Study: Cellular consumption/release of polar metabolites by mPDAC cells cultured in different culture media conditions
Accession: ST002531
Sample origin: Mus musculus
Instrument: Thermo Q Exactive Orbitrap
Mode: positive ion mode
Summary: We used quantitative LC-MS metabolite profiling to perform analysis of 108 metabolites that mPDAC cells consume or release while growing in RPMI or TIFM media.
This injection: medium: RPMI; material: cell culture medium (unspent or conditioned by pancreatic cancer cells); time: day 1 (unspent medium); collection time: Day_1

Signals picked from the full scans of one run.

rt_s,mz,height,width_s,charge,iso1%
703,84.292,4.5e5,17,-,-
703,363.169,2.7e5,17,-,-
703,638.208,1.1e5,17,-,-
703,183.171,1.1e5,14,-,-
703,260.114,9.8e4,17,-,-
703,294.446,6.4e4,22,-,-
703,245.125,6.1e4,11,-,-
703,222.118,5.9e4,19,-,-
703,192.272,5.6e4,18,-,-
703,182.082,5.5e4,87,-,-
703,479.114,5.2e4,14,-,-
703,350.416,5.2e4,13,-,-
703,216.329,5.1e4,8,-,-
703,256.082,5.0e4,29,-,-
703,173.129,4.8e4,22,-,-
703,276.145,4.5e4,53,-,-
703,168.776,4.5e4,25,-,-
703,411.562,4.2e4,13,-,-
703,176.483,4.1e4,6,-,-
703,115.618,4.1e4,13,-,-
703,103.956,4.1e4,30,-,-
703,147.085,4.0e4,64,-,-
704,359.155,2.7e5,13,-,-
704,159.549,1.3e5,12,-,-
704,638.198,1.1e5,17,-,-
704,424.083,1.1e5,10,-,-
704,349.213,1.1e5,19,-,-
704,335.079,8.1e4,7,-,-
704,553.906,7.9e4,7,-,-
704,548.261,7.9e4,13,-,-
704,326.197,6.8e4,30,-,-
704,392.288,5.6e4,45,-,-
704,586.859,5.2e4,24,-,-
704,484.833,5.2e4,22,-,-
704,84.543,5.1e4,14,-,-
704,109.809,4.6e4,19,-,-
705,140.156,2.7e5,22,-,-
705,337.120,1.3e5,13,-,-
705,200.165,1.1e5,63,-,-
705,215.095,7.4e4,14,-,-
705,599.141,7.1e4,12,-,-
705,238.072,6.6e4,28,-,-
705,173.117,5.2e4,45,-,-
705,250.888,5.1e4,24,-,-
705,188.480,5.0e4,10,-,-
705,221.040,4.9e4,19,-,-
705,142.123,4.8e4,30,-,-
705,647.459,4.0e4,24,-,-
706,335.157,2.6e5,22,-,-
706,168.123,7.7e4,203,-,-
706,865.328,6.9e4,11,-,-
706,212.107,6.6e4,11,-,-
706,256.176,4.4e4,11,-,-
706,188.445,4.1e4,22,-,-
706,232.118,4.0e4,36,-,-
708,680.480,6.1e4,14,-,-
708,365.167,5.8e4,10,-,-
708,214.181,5.3e4,8,-,-
708,523.471,4.7e4,13,-,-
708,337.007,4.6e4,8,-,-
708,341.052,4.4e4,7,-,-
708,128.709,4.2e4,13,-,-
709,217.130,9.2e4,20,-,-
709,154.087,5.3e4,50,-,-
709,482.406,5.0e4,75,-,-
709,382.867,4.9e4,13,-,-
709,141.103,4.1e4,30,-,-
710,323.157,6.1e5,14,1,16
710,301.164,1.9e5,12,-,-
710,337.224,9.3e4,22,-,-
710,380.895,6.4e4,44,-,-
710,85.051,4.5e4,47,-,-
711,300.892,1.1e5,36,-,-
711,208.134,5.2e4,47,-,-
711,246.207,4.4e4,10,-,-
712,142.948,3.0e5,73,-,-
712,130.098,1.2e5,53,-,-
712,331.155,5.9e4,10,-,-
712,188.958,5.0e4,22,-,-
714,233.125,6.7e5,14,1,8
714,300.108,3.0e5,12,1,14
714,262.908,1.5e5,51,-,-
714,138.055,1.5e5,16,-,-
714,608.239,9.4e4,14,-,-
714,340.885,6.1e4,33,-,-
714,137.083,5.5e4,85,-,-
715,183.975,1.1e5,77,-,-
715,130.062,4.6e4,7,-,-
715,202.108,4.2e4,29,-,-
716,427.096,1.1e5,12,-,-
716,261.953,5.4e4,56,-,-
716,404.866,5.3e4,49,-,-
716,337.114,4.5e4,7,-,-
716,482.844,4.3e4,21,-,-
716,324.900,4.2e4,48,-,-
717,159.549,6.8e4,37,-,-
718,203.151,1.2e5,18,-,-
720,249.120,5.6e4,33,-,-
721,211.178,3.5e5,18,-,-
721,220.926,1.2e5,54,-,-
721,227.140,4.3e4,40,-,-
722,159.551,5.8e4,6,-,-
722,213.095,5.3e4,23,-,-
722,388.159,5.0e4,15,-,-
722,131.082,4.7e4,134,-,-
723,300.180,1.5e5,12,-,-
723,212.105,7.0e4,21,-,-
723,216.186,5.0e4,16,-,-
723,157.074,4.5e4,52,-,-
724,287.137,1.3e5,12,-,-
724,443.152,1.0e5,15,-,-
724,202.125,8.1e4,15,-,-
726,295.095,8.3e4,12,-,-
728,442.148,4.0e5,15,-,-
729,216.688,2.0e5,24,-,-
729,464.130,8.0e4,15,-,-
729,304.162,5.2e4,16,-,-
730,315.199,2.5e5,12,-,-
732,164.930,1.9e5,58,-,-
732,402.877,6.8e4,47,-,-
732,212.105,6.7e4,39,-,-
733,104.074,6.8e4,44,-,-
733,242.908,5.1e4,46,-,-
734,81.045,5.2e5,10,-,-
734,499.226,2.5e5,16,1,21
734,157.081,2.1e5,63,-,-
734,106.046,4.4e4,47,-,-
734,265.199,4.0e4,32,-,-
735,158.174,1.4e5,65,-,-
737,300.133,1.9e5,17,-,-
737,273.145,9.4e4,23,-,-
737,331.148,5.0e4,24,-,-
737,274.202,4.0e4,10,-,-
738,318.143,6.5e4,13,-,-
739,195.117,5.5e4,16,-,-
740,291.156,1.3e5,30,-,-
740,225.124,7.6e4,47,-,-
740,104.067,6.0e4,18,-,-
745,655.209,7.6e4,12,-,-
745,269.127,4.4e4,13,-,-
746,377.146,4.3e5,13,-,-
746,164.129,3.5e5,24,1,10
746,372.191,1.4e5,13,-,-
747,633.227,5.1e5,13,1,6
747,287.137,3.0e5,13,-,-
749,100.087,4.1e4,64,-,-
750,261.122,4.5e5,42,1,14
750,632.224,7.3e4,17,-,-
750,316.189,6.9e4,42,-,-
750,317.117,5.9e4,16,-,-
750,360.324,5.2e4,17,-,-
750,186.912,4.1e4,45,-,-
751,405.201,4.8e4,42,-,-
751,110.072,4.2e4,51,-,-
751,351.938,4.1e4,27,-,-
752,400.888,8.3e4,38,-,-
752,168.946,5.1e4,32,-,-
754,249.156,1.1e5,15,-,-
755,272.118,1.5e5,16,-,-
756,302.148,1.1e5,45,-,-
758,257.100,4.5e4,9,-,-
758,318.125,4.3e4,22,-,-
760,189.160,1.0e5,24,-,-
760,262.898,5.8e4,18,-,-
760,342.203,5.1e4,82,-,-
761,164.921,2.1e5,18,-,-
761,159.551,4.1e4,6,-,-
762,224.992,4.0e4,12,-,-
763,318.893,4.0e4,15,-,-
764,252.978,8.1e4,10,-,-
764,137.984,6.3e4,11,-,-
766,142.939,2.5e5,16,-,-
766,262.889,2.2e5,12,-,-
766,183.966,2.0e5,13,-,-
766,257.933,1.2e5,11,-,-
766,382.837,4.7e4,7,-,-
767,198.190,4.6e5,21,-,-
767,136.043,3.4e5,82,-,-
767,161.097,8.9e4,56,-,-
767,212.087,6.6e4,34,-,-
767,303.915,4.4e4,10,-,-
768,262.064,5.0e4,6,-,-
769,221.037,3.5e5,8,-,-
769,173.129,4.2e4,56,-,-
771,212.128,8.2e4,47,-,-
771,104.075,5.9e4,29,-,-
771,205.948,4.8e4,21,-,-
772,133.090,1.4e5,17,-,-
772,236.056,1.1e5,7,-,-
772,90.055,7.3e4,77,-,-
773,401.249,4.1e4,11,-,-
774,133.092,3.5e5,11,-,-
774,258.182,6.0e4,24,-,-
775,280.166,1.9e5,224,1,19
775,138.107,1.6e5,21,-,-
775,159.547,8.3e4,24,-,-
775,638.189,6.2e4,8,-,-
775,394.353,5.5e4,10,-,-
775,145.986,5.1e4,63,-,-
775,122.081,5.1e4,75,-,-
775,166.065,4.4e4,14,-,-
775,216.124,4.2e4,78,-,-
775,284.198,4.1e4,22,-,-
775,204.923,4.1e4,11,-,-
777,133.104,1.6e5,18,-,-
777,133.082,1.2e5,7,-,-
777,138.127,8.8e4,13,-,-
777,190.050,7.6e4,16,-,-
777,136.097,5.8e4,22,-,-
777,228.233,5.1e4,59,-,-
777,203.103,4.9e4,19,-,-
777,257.223,4.7e4,65,-,-
777,130.062,4.7e4,103,-,-
777,163.076,4.5e4,45,-,-
777,133.138,4.5e4,8,-,-
777,396.917,4.1e4,14,-,-
778,152.048,4.0e5,284,-,-
778,70.065,4.0e5,21,-,-
778,133.102,3.4e5,21,-,-
778,138.119,2.8e5,10,1,15
778,161.097,1.2e5,95,-,-
778,211.075,8.3e4,14,-,-
778,156.139,5.6e4,149,-,-
778,293.223,5.5e4,51,-,-
778,753.791,4.3e4,22,-,-
778,388.343,4.1e4,35,-,-
779,310.238,1.1e5,133,-,-
779,234.186,8.0e4,37,-,-
779,169.098,4.8e4,61,-,-
779,149.060,4.6e4,16,-,-
779,261.953,4.3e4,33,-,-
779,208.109,4.2e4,46,-,-
780,160.097,1.2e5,37,-,-
780,242.159,7.2e4,74,-,-
780,217.054,6.7e4,16,-,-
780,252.145,5.6e4,90,-,-
780,553.917,5.5e4,7,-,-
780,341.048,5.1e4,12,-,-
780,424.001,4.5e4,25,-,-
780,114.092,4.3e4,27,-,-
781,74.079,3.2e5,21,-,-
781,177.061,1.7e5,14,-,-
781,130.108,1.1e5,42,-,-
781,182.078,1.1e5,16,-,-
781,220.134,1.1e5,109,-,-
781,259.191,4.8e4,50,-,-
781,119.100,4.5e4,22,-,-
781,141.066,4.5e4,53,-,-
781,192.160,4.4e4,19,-,-
783,138.129,1.2e5,10,-,-
783,120.084,1.1e5,23,-,-
783,133.106,9.0e4,25,-,-
783,128.350,6.3e4,22,-,-
783,138.096,5.5e4,18,-,-
783,238.119,4.9e4,57,-,-
783,222.071,4.7e4,16,-,-
783,190.958,4.4e4,147,-,-
783,262.908,4.3e4,11,-,-
784,134.095,3.5e5,19,-,-
784,138.110,2.2e5,12,-,-
784,135.102,2.0e5,23,-,-
784,133.113,1.1e5,14,-,-
784,220.926,8.4e4,59,-,-
784,273.109,5.5e4,52,-,-
784,638.179,4.5e4,8,-,-
784,422.870,4.4e4,33,-,-
784,142.123,4.4e4,22,-,-
784,526.433,4.1e4,27,-,-
785,164.930,1.4e5,69,-,-
785,138.122,1.4e5,18,-,-
785,180.045,9.2e4,136,-,-
785,212.085,8.7e4,87,-,-
785,424.089,7.1e4,8,-,-
785,172.153,5.7e4,142,-,-
785,402.877,4.3e4,29,-,-
786,139.111,2.8e5,21,-,-
786,133.114,1.1e5,6,-,-
786,138.131,9.8e4,11,-,-
786,128.082,5.2e4,48,-,-
786,210.088,5.0e4,23,-,-
786,151.087,4.3e4,61,-,-
786,256.176,4.2e4,25,-,-
786,133.077,4.1e4,14,-,-
786,208.128,4.0e4,39,-,-
787,212.106,8.2e4,25,-,-
787,159.544,7.9e4,10,-,-
787,136.108,6.2e4,18,-,-
787,245.150,5.7e4,17,-,-
787,387.311,4.8e4,12,-,-
787,391.961,4.5e4,55,-,-
787,662.514,4.3e4,28,-,-
787,216.092,4.2e4,19,-,-
787,138.067,4.2e4,34,-,-
789,201.160,7.3e4,70,-,-
789,256.176,4.5e4,19,-,-
789,197.134,4.5e4,16,-,-
789,399.892,4.3e4,44,-,-
790,243.135,4.1e4,25,-,-
792,298.220,1.5e5,23,-,-
792,133.118,5.0e4,22,-,-
792,242.908,4.1e4,29,-,-
793,138.092,6.5e4,6,-,-
793,208.134,4.3e4,76,-,-
795,438.150,1.5e5,12,-,-
795,144.928,5.7e4,74,-,-
795,460.132,4.7e4,15,-,-
795,213.094,4.2e4,6,-,-
795,129.076,4.0e4,12,-,-
796,212.087,6.9e4,10,-,-
797,200.129,6.6e4,124,-,-
797,297.961,5.7e4,57,-,-
798,297.218,5.7e4,159,-,-
802,196.159,2.1e5,24,-,-
802,203.956,5.0e4,55,-,-
803,168.152,2.1e5,15,-,-
803,320.214,1.4e5,38,-,-
803,164.113,5.8e4,18,-,-
803,342.203,4.3e4,47,-,-
804,234.918,5.0e4,65,-,-
806,161.129,7.4e4,18,-,-
806,196.081,4.8e4,105,-,-
806,374.904,4.6e4,31,-,-
806,252.145,4.5e4,22,-,-
809,452.882,4.4e4,63,-,-
813,319.162,2.8e5,27,-,-
813,212.105,6.6e4,11,-,-
817,202.922,4.2e4,49,-,-
818,106.046,4.3e4,75,-,-
818,106.972,4.3e4,73,-,-
819,316.189,7.9e4,59,-,-
820,168.077,4.2e4,35,-,-
821,405.200,5.1e4,63,-,-
823,277.096,4.9e4,27,-,-
824,261.122,4.9e5,47,1,13
824,302.148,8.7e4,49,-,-
825,193.095,5.2e4,41,-,-
829,250.178,4.3e4,49,-,-
830,212.087,5.7e4,11,-,-
832,131.090,4.1e5,5,-,-
834,167.082,4.2e4,57,-,-
835,147.093,5.4e4,18,-,-
836,147.121,1.1e5,5,-,-
836,360.324,5.7e4,39,-,-
836,246.207,4.4e4,55,-,-
837,162.113,4.8e4,36,-,-
838,306.182,7.1e4,178,-,-
838,159.548,6.4e4,11,-,-
840,416.216,5.5e4,18,-,-
840,278.249,4.3e4,29,-,-
841,191.103,7.8e4,18,-,-
841,315.159,6.2e4,22,-,-
841,155.082,4.7e4,74,-,-
841,154.087,4.6e4,29,-,-
841,523.468,4.2e4,25,-,-
841,266.080,4.2e4,16,-,-
841,753.945,4.0e4,7,-,-
842,191.077,5.6e5,19,1,9
842,147.108,3.6e5,18,-,-
842,363.047,9.4e4,16,-,-
842,147.101,8.5e4,16,-,-
842,212.082,5.7e4,10,-,-
842,147.066,5.7e4,18,-,-
842,865.319,5.7e4,11,-,-
842,168.069,5.6e4,19,-,-
842,89.098,5.2e4,14,-,-
842,151.087,4.7e4,15,-,-
842,167.716,4.3e4,17,-,-
842,154.123,4.1e4,82,-,-
843,84.081,6.6e5,10,-,-
843,131.084,7.7e4,12,-,-
843,289.054,6.8e4,19,-,-
843,469.016,6.5e4,18,-,-
843,668.129,4.5e4,6,-,-
844,148.110,3.8e5,19,-,-
844,152.130,2.7e5,19,-,-
844,364.221,1.0e5,16,-,-
844,424.095,8.2e4,8,-,-
844,135.123,6.2e4,19,-,-
844,154.130,5.5e4,18,-,-
844,238.156,5.2e4,30,-,-
844,311.036,5.0e4,17,-,-
844,481.017,5.0e4,12,-,-
844,226.108,4.8e4,30,-,-
844,419.316,4.6e4,30,-,-
844,184.134,4.1e4,12,-,-
846,169.095,3.7e5,17,-,-
846,359.165,1.2e5,13,-,-
846,212.106,1.0e5,31,-,-
846,213.160,7.2e4,27,-,-
846,240.171,6.4e4,46,-,-
846,197.097,6.0e4,14,-,-
846,275.104,5.6e4,16,-,-
846,283.166,5.3e4,31,-,-
846,369.057,5.0e4,16,-,-
847,147.121,1.6e5,17,-,-
847,266.135,1.0e5,27,-,-
847,293.219,9.4e4,7,-,-
847,147.136,7.6e4,13,-,-
847,147.088,7.1e4,11,-,-
847,330.203,4.6e4,34,-,-
